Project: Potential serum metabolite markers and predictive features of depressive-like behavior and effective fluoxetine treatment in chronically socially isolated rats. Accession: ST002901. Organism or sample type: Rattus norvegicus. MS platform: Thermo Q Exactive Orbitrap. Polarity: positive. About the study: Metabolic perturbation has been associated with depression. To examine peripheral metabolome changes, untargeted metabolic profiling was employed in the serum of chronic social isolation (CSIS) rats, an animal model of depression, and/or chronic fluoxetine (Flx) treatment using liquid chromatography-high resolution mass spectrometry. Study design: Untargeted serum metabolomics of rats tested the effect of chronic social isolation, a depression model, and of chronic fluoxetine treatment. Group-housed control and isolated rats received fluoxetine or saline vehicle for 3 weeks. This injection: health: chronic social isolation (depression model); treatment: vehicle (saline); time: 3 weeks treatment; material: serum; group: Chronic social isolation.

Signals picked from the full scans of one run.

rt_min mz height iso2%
14.81 130.1588 6.2e5 -
14.81 152.0357 4.8e5 7
14.81 60.0558 4.3e5 -
14.81 74.0599 4.2e5 -
14.81 141.1132 3.8e5 -
14.81 154.1335 2.7e5 -
14.81 255.1332 2.6e5 -
14.81 60.0446 2.5e5 -
14.81 260.1597 1.6e5 -
14.81 124.0886 1.4e5 -
14.81 125.0376 9.5e4 -
14.81 165.0671 6.3e4 -
14.81 212.1389 5.9e4 -
14.81 114.5582 5.9e4 -
14.81 393.2966 5.8e4 -
14.81 83.0809 3.9e4 -
14.81 151.0300 3.5e4 -
14.81 151.0407 2.8e4 -
14.81 178.0859 2.5e4 -
14.81 216.9223 2.5e4 -
14.81 182.0325 2.2e4 -
14.81 180.0653 2.2e4 -
14.81 170.1172 2.1e4 -
14.81 388.3413 2.0e4 -
14.81 82.0651 1.9e4 -
14.81 165.1118 1.8e4 -
14.87 165.0506 1.3e6 -
14.87 192.0614 9.6e5 14
14.87 164.0665 5.7e5 14
14.87 110.0081 1.6e5 -
14.87 166.0511 1.4e5 -
14.87 169.0455 7.6e4 -
14.87 170.0408 7.4e4 -
14.87 141.0506 6.9e4 -
14.87 265.0147 5.9e4 -
14.87 203.1579 5.5e4 -
14.87 266.1857 4.4e4 -
14.87 152.0322 2.5e4 -
14.87 228.2682 2.4e4 -
14.87 322.1862 2.3e4 -
14.87 184.0564 2.3e4 -
14.87 208.0746 2.3e4 -
14.87 316.9696 2.2e4 -
14.87 134.0598 2.1e4 -
14.87 133.0629 2.1e4 -
14.87 140.0815 2.1e4 -
14.87 225.1956 1.8e4 -
14.92 225.1316 1.9e5 -
14.92 204.1471 1.6e5 -
14.92 206.0770 1.2e5 -
14.92 158.1284 1.1e5 -
14.92 83.0662 7.7e4 -
14.92 229.0790 6.6e4 -
14.92 82.0132 2.9e4 -
14.92 241.0815 2.9e4 -
14.92 189.0800 2.1e4 -
14.92 152.1068 2.0e4 -
14.98 123.0401 7.1e5 -
14.98 94.0449 2.1e5 -
14.98 884.4535 1.6e5 -
14.98 884.7048 1.6e5 -
14.98 404.1739 8.6e4 -
14.98 885.2040 6.7e4 -
14.98 426.1556 3.1e4 -
14.98 95.0437 3.0e4 -
14.98 75.0553 2.5e4 -
15.03 141.1132 3.5e5 -
15.03 167.0481 1.7e5 -
15.03 217.1541 1.6e5 -
15.03 124.0237 6.3e4 -
15.03 238.1088 3.4e4 -
15.03 248.9826 2.9e4 -
15.03 94.5453 2.8e4 -
15.03 73.0840 2.2e4 -
15.03 188.0703 1.8e4 -
15.09 70.0651 1.7e5 -
15.09 177.9958 3.0e4 -
15.14 197.1029 3.6e5 -
15.14 276.1546 2.1e5 -
15.14 180.0863 1.9e5 -
15.14 219.0848 1.0e5 -
15.14 247.1394 7.6e4 -
15.14 206.1138 7.1e4 -
15.14 211.1186 5.7e4 -
15.14 110.0711 4.5e4 -
15.14 94.5466 2.6e4 -
15.14 228.0966 2.3e4 -
15.14 222.1484 2.1e4 -
15.14 112.0057 2.0e4 -
15.19 650.6939 2.8e4 -
15.19 106.0860 2.1e4 -
15.19 146.1172 1.9e4 -
15.25 219.1334 2.1e5 -
15.30 279.6854 4.7e5 -
15.30 225.1228 3.3e5 -
15.30 216.1450 2.4e5 -
15.30 108.5761 1.2e5 -
15.30 223.0743 1.2e5 -
15.30 317.1811 9.2e4 -
15.30 124.0435 3.2e4 -
15.36 64.0159 1.0e6 -
15.36 144.9819 9.8e5 -
15.36 241.0305 8.2e5 10
15.36 84.0806 8.1e5 -
15.36 196.1532 5.5e5 -
15.36 143.1176 5.2e5 -
15.36 245.0376 4.6e5 -
15.36 74.0599 4.4e5 -
15.36 141.1132 3.8e5 -
15.36 210.1208 2.5e5 -
15.36 102.0912 2.3e5 -
15.36 249.0446 2.1e5 -
15.36 239.1383 1.4e5 -
15.36 285.1185 1.4e5 -
15.36 88.0505 4.8e4 -
15.36 211.0559 3.4e4 -
15.36 236.0831 3.2e4 -
15.36 252.1701 2.7e4 -
15.36 85.0759 2.3e4 -
15.36 178.9904 2.1e4 -
15.36 82.0652 2.0e4 -
15.41 114.0660 6.5e5 -
15.41 203.1387 2.3e5 -
15.41 168.0765 2.3e5 -
15.41 260.1962 6.5e4 -
15.41 182.0089 2.4e4 -
15.41 208.1328 2.0e4 -
15.41 137.9982 1.8e4 -
15.41 95.0563 1.8e4 -
15.41 152.0258 1.8e4 -
15.47 244.1286 6.7e4 -
15.52 288.2023 9.4e5 -
15.52 259.1394 1.8e5 -
15.52 215.1134 7.9e4 -
15.52 100.0721 3.1e4 -
15.52 151.0300 2.5e4 -
15.58 107.9667 3.3e4 -
15.58 115.0944 2.0e4 -
15.58 165.1120 2.0e4 -
15.58 125.9858 2.0e4 -
15.63 84.0806 7.3e5 -
15.63 246.1442 1.8e5 -
15.63 198.1233 2.2e4 -
15.69 130.1588 5.9e5 -
15.69 304.1608 4.0e5 -
15.69 141.1132 3.1e5 -
15.69 286.1753 8.6e4 -
15.69 231.1448 3.5e4 -
15.69 83.0724 3.1e4 -
15.69 216.9223 2.3e4 -
15.69 113.0595 2.1e4 -
15.74 210.1208 1.9e5 -
15.74 190.1313 6.0e4 -
15.74 196.1052 3.4e4 -
15.74 352.3201 2.2e4 -
15.80 60.0446 2.6e5 -
15.80 170.1284 7.7e4 -
15.80 83.0522 6.4e4 -
15.80 153.1019 4.5e4 -
15.80 171.1124 3.5e4 -
15.80 168.0652 2.7e4 -
15.85 84.0806 7.9e5 -
15.85 61.0398 6.3e5 -
15.85 225.1203 1.4e5 -
15.85 239.1383 1.2e5 -
15.85 205.1542 1.1e5 -
15.85 225.0865 1.0e5 -
15.85 299.1340 7.3e4 -
15.85 164.9202 7.3e4 -
15.85 140.1067 6.9e4 -
15.85 171.0761 6.3e4 -
15.85 147.1125 4.4e4 -
15.85 294.2267 4.0e4 -
15.85 142.9382 3.7e4 -
15.85 103.0864 3.5e4 -
15.85 518.3203 3.2e4 -
15.85 307.1604 3.1e4 -
15.85 183.9648 3.0e4 -
15.85 83.0466 2.7e4 -
15.85 232.1286 2.7e4 -
15.85 117.0656 2.1e4 -
15.85 238.0823 1.8e4 -
15.91 192.0739 9.0e5 -
15.91 74.0599 4.8e5 -
15.91 204.1338 3.1e5 -
15.91 109.0758 2.1e5 -
15.91 171.0896 1.9e5 -
15.91 214.0558 1.7e5 -
15.91 205.1178 1.5e5 -
15.91 126.1023 1.3e5 -
15.91 144.1129 1.2e5 -
15.91 211.1160 9.5e4 -
15.91 273.0399 4.9e4 -
15.91 125.0837 4.6e4 -
15.91 238.1113 4.3e4 -
15.91 158.1537 3.9e4 -
15.91 123.0805 3.9e4 -
15.91 362.1798 3.6e4 -
15.91 227.0834 3.4e4 -
15.91 239.0965 3.1e4 -
